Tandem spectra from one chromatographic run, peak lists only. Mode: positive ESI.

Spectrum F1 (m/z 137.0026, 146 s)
-----
79.022[29%]
86.005[6%]
86.096[5%]
95.010[8%]
97.996[6%]
101.004[5%]
106.999[14%]
109.019[7%]
113.965[7%]
114.972[4%]
116.006[100%]
116.966[11%]
117.004[15%]
118.024[16%]
125.011[34%]
126.963[6%]
131.976[4%]
-----

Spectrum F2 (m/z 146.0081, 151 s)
-----
62.019[5%]
79.023[12%]
84.960[16%]
88.934[5%]
101.004[27%]
104.010[10%]
105.033[7%]
105.069[5%]
105.982[7%]
106.996[8%]
107.049[6%]
109.021[19%]
114.987[28%]
116.006[54%]
117.005[7%]
117.976[8%]
118.002[7%]
118.023[9%]
122.021[20%]
122.993[5%]
123.992[100%]
124.991[18%]
125.012[36%]
126.006[11%]
127.007[9%]
130.007[16%]
132.004[17%]
132.993[8%]
133.995[13%]
134.920[11%]
137.005[10%]
140.982[7%]
142.084[8%]
142.123[6%]
143.034[14%]
146.009[20%]
-----

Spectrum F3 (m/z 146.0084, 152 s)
-----
78.012[7%]
79.022[5%]
81.020[5%]
97.012[5%]
97.969[7%]
97.993[5%]
105.031[5%]
105.069[5%]
107.001[11%]
107.051[5%]
114.984[10%]
116.005[40%]
118.001[7%]
120.025[6%]
122.018[6%]
122.991[5%]
123.992[100%]
124.992[7%]
125.011[18%]
127.007[8%]
128.952[7%]
130.013[8%]
131.960[7%]
132.002[6%]
133.000[5%]
134.917[7%]
137.000[7%]
138.016[7%]
139.013[5%]
139.980[6%]
141.067[6%]
141.980[5%]
142.032[5%]
143.038[12%]
144.137[5%]
146.007[14%]
-----

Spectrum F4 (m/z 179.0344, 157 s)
-----
101.003[35%]
116.005[10%]
125.011[5%]
137.002[4%]
141.959[4%]
146.007[11%]
161.048[8%]
176.071[98%]
177.074[13%]
179.035[100%]
-----

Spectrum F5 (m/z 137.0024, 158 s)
-----
79.022[34%]
86.098[6%]
90.947[4%]
95.009[5%]
101.003[6%]
106.999[14%]
109.018[8%]
113.964[9%]
116.006[100%]
116.966[14%]
117.005[12%]
118.001[4%]
118.024[12%]
125.011[41%]
126.007[5%]
-----

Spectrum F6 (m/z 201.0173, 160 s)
-----
84.959[22%]
106.992[10%]
118.940[9%]
121.069[33%]
124.037[16%]
127.035[23%]
128.953[15%]
134.979[8%]
137.057[8%]
151.076[21%]
153.961[8%]
154.953[8%]
158.003[20%]
158.962[57%]
162.973[100%]
173.016[19%]
173.996[16%]
174.995[16%]
175.015[22%]
176.971[33%]
178.026[9%]
178.949[10%]
179.035[91%]
180.034[13%]
180.984[39%]
181.121[9%]
182.986[8%]
186.956[13%]
196.015[17%]
196.131[11%]
196.990[8%]
197.080[8%]
197.129[15%]
198.115[9%]
198.995[10%]
201.017[40%]
-----

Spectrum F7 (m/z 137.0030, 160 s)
-----
79.022[24%]
86.096[4%]
95.011[5%]
97.993[5%]
107.001[19%]
109.019[12%]
116.006[100%]
116.966[7%]
117.003[7%]
118.006[4%]
118.023[15%]
125.010[47%]
126.010[11%]
131.975[7%]
-----

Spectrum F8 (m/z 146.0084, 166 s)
-----
79.023[10%]
84.959[13%]
95.007[9%]
95.085[5%]
97.009[5%]
101.002[9%]
104.009[15%]
105.984[4%]
107.000[6%]
109.019[13%]
114.986[12%]
115.979[4%]
116.004[49%]
116.965[5%]
117.007[5%]
118.000[10%]
118.026[13%]
120.025[5%]
122.020[14%]
123.992[100%]
124.990[14%]
125.012[32%]
130.008[20%]
132.004[16%]
133.004[5%]
134.001[6%]
137.003[9%]
138.018[6%]
139.986[4%]
140.951[6%]
141.019[5%]
141.984[6%]
142.087[4%]
143.035[11%]
144.138[6%]
146.005[16%]
-----

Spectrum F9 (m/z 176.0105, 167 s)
-----
84.960[5%]
97.997[5%]
101.003[100%]
102.007[4%]
102.999[7%]
106.999[10%]
116.005[70%]
117.005[7%]
119.049[7%]
125.010[36%]
126.009[5%]
137.001[9%]
146.007[37%]
147.006[6%]
161.047[9%]
163.040[6%]
-----

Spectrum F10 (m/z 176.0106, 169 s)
-----
101.003[100%]
106.999[7%]
116.005[45%]
117.004[5%]
125.011[19%]
137.001[12%]
146.007[45%]
147.005[6%]
158.004[4%]
163.038[5%]
173.080[5%]
-----

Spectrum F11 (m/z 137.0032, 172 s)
-----
79.022[35%]
86.097[9%]
95.009[10%]
97.010[4%]
97.994[6%]
101.003[5%]
107.000[26%]
109.022[5%]
113.964[5%]
116.006[100%]
116.965[11%]
117.004[13%]
118.026[7%]
121.970[4%]
125.010[42%]
-----

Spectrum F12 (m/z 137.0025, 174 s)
-----
79.021[32%]
97.994[4%]
101.003[5%]
107.000[8%]
109.019[19%]
113.964[6%]
116.005[100%]
116.966[10%]
117.005[9%]
118.001[4%]
118.024[9%]
120.046[4%]
125.011[37%]
126.008[5%]
-----

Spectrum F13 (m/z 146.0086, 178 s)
-----
81.017[7%]
84.961[34%]
95.009[27%]
97.969[11%]
97.995[14%]
101.002[23%]
104.013[16%]
106.998[8%]
108.995[9%]
109.020[30%]
113.966[11%]
114.986[22%]
116.006[69%]
116.964[8%]
117.004[18%]
118.023[15%]
118.965[16%]
122.019[29%]
122.997[12%]
123.992[100%]
124.989[15%]
125.014[25%]
125.989[9%]
126.013[13%]
127.008[8%]
127.035[8%]
130.007[17%]
131.048[9%]
132.002[13%]
134.921[11%]
136.998[13%]
140.983[9%]
141.019[8%]
141.978[13%]
143.032[19%]
146.006[36%]
-----

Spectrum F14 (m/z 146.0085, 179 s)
-----
79.023[11%]
81.018[7%]
84.960[15%]
95.008[9%]
95.087[7%]
99.046[7%]
101.003[8%]
104.010[7%]
106.998[9%]
107.019[11%]
109.018[23%]
113.967[6%]
114.986[9%]
116.005[53%]
116.966[5%]
117.002[12%]
118.003[19%]
118.025[30%]
118.988[5%]
120.000[6%]
122.018[11%]
123.993[100%]
124.990[7%]
125.009[20%]
127.011[8%]
130.008[14%]
130.965[8%]
132.005[16%]
134.919[7%]
137.006[9%]
138.019[6%]
140.985[7%]
141.021[9%]
142.087[7%]
143.034[13%]
146.006[16%]
-----

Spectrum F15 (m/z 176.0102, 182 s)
-----
101.003[100%]
106.997[5%]
116.005[35%]
125.011[14%]
137.002[10%]
146.007[38%]
147.005[4%]
-----

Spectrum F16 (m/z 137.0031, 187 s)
-----
79.021[29%]
86.098[7%]
95.009[5%]
101.003[7%]
107.000[14%]
109.018[7%]
113.962[8%]
116.006[100%]
116.966[11%]
117.004[11%]
118.026[7%]
125.011[50%]
126.009[6%]
-----

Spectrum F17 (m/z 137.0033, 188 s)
-----
79.022[33%]
95.010[9%]
97.010[5%]
97.969[6%]
106.999[20%]
109.020[18%]
113.964[8%]
115.974[5%]
116.005[100%]
116.965[10%]
117.004[14%]
118.003[6%]
118.024[10%]
125.010[48%]
126.009[8%]
-----

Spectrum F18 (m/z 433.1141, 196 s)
-----
243.027[100%]
244.030[15%]
261.038[58%]
262.041[6%]
-----

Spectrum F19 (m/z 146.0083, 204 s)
-----
79.022[16%]
81.016[5%]
84.959[18%]
90.982[6%]
95.084[6%]
97.968[6%]
97.991[6%]
99.045[8%]
101.002[14%]
104.018[10%]
105.033[11%]
107.003[9%]
109.020[5%]
113.962[9%]
114.984[10%]
116.006[49%]
117.005[10%]
118.001[13%]
118.026[9%]
118.965[7%]
119.048[12%]
119.996[6%]
122.018[21%]
123.992[100%]
124.991[17%]
125.010[16%]
130.010[23%]
132.003[22%]
137.002[10%]
137.019[8%]
140.951[7%]
141.017[8%]
141.097[9%]
142.084[5%]
143.036[11%]
146.007[11%]
-----

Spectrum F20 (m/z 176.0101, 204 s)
-----
101.003[85%]
102.998[5%]
107.000[5%]
116.004[23%]
125.011[15%]
137.002[10%]
146.007[27%]
147.005[5%]
163.040[100%]
163.072[6%]
173.080[5%]
-----

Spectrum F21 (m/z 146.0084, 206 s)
-----
79.020[17%]
81.017[8%]
84.961[19%]
89.059[8%]
97.970[13%]
98.012[7%]
101.003[27%]
104.008[11%]
105.038[8%]
107.000[13%]
108.018[10%]
109.018[19%]
114.984[15%]
116.006[64%]
116.966[16%]
118.005[13%]
118.025[18%]
118.988[9%]
119.051[9%]
122.020[15%]
123.991[100%]
124.990[12%]
125.009[30%]
127.040[11%]
130.009[34%]
130.968[11%]
132.004[23%]
134.920[12%]
134.977[8%]
137.008[15%]
139.985[8%]
140.041[7%]
142.123[8%]
143.034[19%]
144.099[8%]
146.011[22%]
-----

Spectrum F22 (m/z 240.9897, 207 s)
-----
79.021[4%]
84.960[14%]
162.974[100%]
163.036[17%]
163.974[9%]
166.994[10%]
180.985[72%]
181.046[4%]
182.979[5%]
186.930[4%]
191.034[22%]
192.037[6%]
198.994[18%]
199.044[7%]
205.050[5%]
209.041[5%]
221.046[43%]
223.059[14%]
238.106[4%]
240.987[10%]
-----

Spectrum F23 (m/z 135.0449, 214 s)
-----
79.021[11%]
79.055[2%]
86.097[3%]
97.995[3%]
98.954[2%]
105.035[2%]
107.000[2%]
113.962[2%]
116.005[39%]
116.965[2%]
117.003[3%]
125.010[14%]
126.011[2%]
126.964[2%]
130.158[5%]
135.044[100%]
-----

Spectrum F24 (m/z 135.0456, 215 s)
-----
79.022[8%]
86.096[1%]
87.003[1%]
105.033[2%]
106.998[3%]
113.964[2%]
116.005[25%]
116.966[2%]
117.002[3%]
118.004[2%]
125.010[11%]
130.159[6%]
135.044[100%]
-----

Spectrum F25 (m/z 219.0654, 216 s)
-----
79.023[14%]
116.005[11%]
118.943[11%]
123.079[18%]
125.012[14%]
134.956[36%]
135.045[23%]
137.002[22%]
138.999[23%]
140.995[12%]
146.007[58%]
147.002[14%]
149.059[10%]
152.988[12%]
157.010[32%]
159.010[35%]
161.057[18%]
163.040[16%]
165.092[12%]
166.032[21%]
175.038[15%]
176.011[23%]
178.945[100%]
194.042[10%]
194.941[10%]
196.041[11%]
196.956[57%]
196.981[10%]
197.083[15%]
201.111[13%]
215.090[58%]
215.125[48%]
217.016[39%]
217.045[16%]
217.104[76%]
219.062[53%]
-----

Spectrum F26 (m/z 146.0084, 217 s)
-----
72.938[9%]
79.020[14%]
84.960[19%]
85.031[9%]
97.975[8%]
101.003[21%]
102.010[8%]
104.007[23%]
106.999[9%]
107.051[12%]
109.017[11%]
113.964[16%]
114.985[16%]
116.006[86%]
118.022[10%]
118.947[11%]
119.048[13%]
122.019[28%]
123.002[9%]
123.992[100%]
124.989[15%]
125.014[20%]
128.948[13%]
130.010[34%]
132.005[26%]
132.942[9%]
132.999[8%]
134.921[19%]
136.999[10%]
139.984[13%]
140.956[8%]
141.978[8%]
142.088[9%]
142.123[14%]
143.032[9%]
146.009[15%]
-----

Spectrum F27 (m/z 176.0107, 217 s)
-----
101.003[100%]
116.005[24%]
125.011[13%]
135.043[5%]
137.003[5%]
146.008[32%]
158.003[5%]
159.044[18%]
163.039[9%]
-----

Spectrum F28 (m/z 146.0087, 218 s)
-----
72.936[9%]
79.020[13%]
80.946[9%]
81.019[11%]
81.069[7%]
84.960[29%]
95.009[15%]
97.969[8%]
101.003[35%]
104.008[9%]
106.999[15%]
109.020[30%]
113.966[16%]
114.986[12%]
116.003[59%]
116.033[8%]
116.998[8%]
118.002[11%]
118.026[10%]
119.050[23%]
120.045[9%]
122.018[23%]
122.993[21%]
123.991[100%]
124.993[17%]
125.012[24%]
128.016[8%]
130.008[12%]
130.968[14%]
132.002[26%]
137.001[15%]
139.988[13%]
141.019[9%]
141.981[7%]
143.035[18%]
146.006[12%]
-----

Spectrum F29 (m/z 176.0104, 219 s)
-----
101.003[100%]
102.006[5%]
102.999[4%]
106.998[7%]
116.005[28%]
125.010[10%]
137.002[9%]
146.007[33%]
147.005[5%]
159.043[5%]
163.040[8%]
173.078[6%]
-----

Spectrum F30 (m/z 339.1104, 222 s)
-----
147.044[61%]
148.046[6%]
163.073[4%]
177.056[4%]
178.945[12%]
179.964[8%]
197.976[9%]
215.985[6%]
241.011[100%]
242.015[9%]
247.005[6%]
256.960[7%]
257.980[8%]
259.022[25%]
297.113[6%]
337.104[11%]
-----

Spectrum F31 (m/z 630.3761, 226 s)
-----
86.097[19%]
183.150[8%]
211.144[13%]
324.228[100%]
325.232[19%]
409.281[7%]
-----

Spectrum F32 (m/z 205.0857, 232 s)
-----
84.961[4%]
120.079[2%]
127.036[2%]
128.950[2%]
129.037[2%]
129.053[2%]
129.090[2%]
134.978[2%]
135.950[2%]
147.080[6%]
150.033[10%]
152.994[2%]
158.960[4%]
159.042[23%]
162.091[4%]
162.975[8%]
164.108[7%]
164.969[2%]
165.091[38%]
166.092[6%]
167.101[2%]
169.089[2%]
175.084[2%]
176.973[4%]
180.036[7%]
180.984[5%]
183.104[2%]
184.065[3%]
185.003[2%]
185.118[2%]
189.040[2%]
191.069[2%]
201.076[4%]
202.043[3%]
203.104[2%]
205.084[100%]
-----

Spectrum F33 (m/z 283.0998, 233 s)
-----
101.002[9%]
134.980[8%]
147.081[14%]
149.024[5%]
150.036[9%]
159.040[15%]
165.092[51%]
166.093[6%]
184.065[19%]
193.071[10%]
205.084[100%]
206.087[14%]
221.048[7%]
239.058[8%]
281.052[7%]
-----

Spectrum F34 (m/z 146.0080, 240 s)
-----
84.960[49%]
93.072[12%]
97.967[10%]
101.003[26%]
105.036[15%]
107.001[12%]
107.018[13%]
109.019[11%]
113.964[16%]
114.985[20%]
116.004[85%]
116.974[14%]
117.005[19%]
117.963[10%]
117.999[18%]
118.026[16%]
118.943[17%]
121.026[12%]
121.064[11%]
122.018[23%]
123.992[100%]
124.989[14%]
125.011[49%]
128.019[13%]
129.037[17%]
130.008[16%]
130.083[10%]
132.004[28%]
136.953[10%]
137.005[13%]
140.983[14%]
141.100[11%]
141.981[19%]
142.122[12%]
143.032[13%]
146.007[25%]
-----

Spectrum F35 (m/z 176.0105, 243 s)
-----
101.003[100%]
107.000[5%]
116.004[18%]
119.050[4%]
125.011[11%]
137.001[9%]
146.007[25%]
163.039[7%]
163.075[9%]
173.078[8%]
-----

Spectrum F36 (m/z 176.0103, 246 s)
-----
101.003[100%]
102.005[5%]
102.999[5%]
106.999[4%]
116.005[22%]
119.049[4%]
125.010[8%]
137.002[6%]
146.006[27%]
147.005[6%]
158.003[4%]
162.975[5%]
163.039[9%]
173.079[8%]
-----

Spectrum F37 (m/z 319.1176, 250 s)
-----
84.960[12%]
149.061[5%]
161.059[7%]
162.973[100%]
163.977[10%]
164.973[6%]
168.917[4%]
177.093[7%]
180.984[75%]
182.985[7%]
186.934[5%]
198.994[16%]
217.122[14%]
218.122[5%]
233.120[5%]
240.989[52%]
242.995[6%]
246.932[7%]
257.014[5%]
258.995[7%]
261.112[13%]
279.126[6%]
319.115[76%]
-----

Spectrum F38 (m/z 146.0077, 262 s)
-----
72.936[12%]
79.021[12%]
84.959[50%]
89.942[14%]
95.016[20%]
95.087[14%]
97.972[18%]
97.992[37%]
101.004[20%]
104.010[29%]
105.031[35%]
106.999[14%]
107.052[24%]
109.020[20%]
110.012[20%]
114.988[21%]
116.007[62%]
116.972[16%]
118.000[16%]
118.025[22%]
120.026[15%]
122.020[77%]
122.995[12%]
123.019[12%]
123.991[100%]
124.994[31%]
125.009[33%]
127.035[15%]
130.008[52%]
131.009[22%]
132.003[40%]
133.013[34%]
134.013[13%]
139.956[12%]
143.033[16%]
146.005[21%]
-----

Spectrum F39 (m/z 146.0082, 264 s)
-----
81.018[12%]
84.960[36%]
95.010[17%]
97.994[18%]
99.044[23%]
101.004[27%]
104.009[20%]
105.034[11%]
106.996[14%]
107.054[16%]
109.020[35%]
113.964[19%]
114.984[12%]
116.005[60%]
116.977[11%]
117.005[17%]
118.024[30%]
118.968[11%]
122.019[38%]
122.997[13%]
123.991[100%]
124.994[23%]
125.011[42%]
127.038[13%]
129.039[10%]
130.008[24%]
130.967[30%]
132.004[19%]
132.998[17%]
133.005[16%]
134.920[27%]
140.955[14%]
143.039[20%]
144.037[13%]
144.103[11%]
146.007[15%]
-----

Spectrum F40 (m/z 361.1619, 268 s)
-----
99.044[100%]
100.048[13%]
111.045[10%]
129.057[15%]
137.060[7%]
151.077[8%]
153.020[11%]
163.039[15%]
163.079[20%]
164.080[8%]
165.053[7%]
165.077[9%]
167.070[37%]
181.087[39%]
189.089[26%]
190.092[7%]
202.048[9%]
206.999[11%]
207.100[14%]
225.011[15%]
227.057[8%]
239.000[10%]
257.119[7%]
263.112[8%]
279.104[7%]
284.120[7%]
285.115[13%]
301.004[7%]
313.141[9%]
315.016[16%]
315.123[8%]
317.134[10%]
333.026[8%]
343.149[8%]
357.186[14%]
359.147[10%]
-----

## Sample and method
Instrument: Maxis II HD Bruker q-TOF
Method: filtering window 10 Da
Material: NIH natural products library plate 15
Title: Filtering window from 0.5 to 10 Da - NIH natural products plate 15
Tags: Spectral libraries, Filtering windows, NIH
MassIVE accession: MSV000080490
